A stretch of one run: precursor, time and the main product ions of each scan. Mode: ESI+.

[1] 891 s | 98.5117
77.999 10
86.006 6
87.004 100
88.004 2
88.025 1
88.950 1
90.947 4
95.012 4
96.009 56
97.009 6

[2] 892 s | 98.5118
77.999 12
82.997 2
86.007 6
87.004 100
88.004 2
90.948 2
95.013 3
96.009 87
97.010 4

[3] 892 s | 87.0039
74.944 10
87.004 100

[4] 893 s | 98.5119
74.940 1
77.001 2
77.053 1
78.000 17
79.017 1
82.996 2
86.008 7
87.004 100
88.005 2
90.948 4
95.013 4
96.009 91
97.010 4

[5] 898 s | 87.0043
74.938 1
77.998 5
79.000 2
81.934 1
82.938 1
84.959 8
87.004 100

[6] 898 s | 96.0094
75.948 2
76.999 3
77.999 11
78.034 2
79.944 2
81.938 3
82.977 2
82.993 2
85.007 7
86.006 51
87.005 100
88.951 7
90.951 6
94.064 1
96.010 56

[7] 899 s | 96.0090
77.000 4
77.999 3
79.998 1
81.935 1
86.006 39
87.004 100
88.952 2
89.003 1
89.951 1
90.949 12
92.996 1
93.041 1
94.064 2
96.009 45

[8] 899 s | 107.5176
77.999 10
81.939 2
82.998 2
86.007 36
86.053 2
87.005 100
87.060 2
87.104 2
88.009 3
89.010 3
90.906 2
90.949 5
91.957 3
94.015 2
95.011 12
96.010 32
97.952 4
98.015 7
99.948 14
100.944 2
103.017 2

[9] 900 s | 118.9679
76.933 13
77.932 14
85.944 18
89.937 9
89.963 20
90.906 19
90.948 37
91.058 12
92.000 17
94.011 17
94.943 35
96.011 21
97.951 15
98.006 12
98.972 10
100.107 11
103.017 16
104.939 9
108.010 24
112.982 21
113.962 100
114.962 14
115.049 11
115.944 20
116.972 38
117.069 9
118.968 20

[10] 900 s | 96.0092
77.002 4
77.999 13
81.999 1
82.998 1
85.006 2
86.007 49
86.969 1
87.005 100
88.953 5
89.983 2
90.947 9
92.998 1
96.009 44

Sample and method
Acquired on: maXis
Sample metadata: run type: blank
Project: CalTech murine model autism study
Accession: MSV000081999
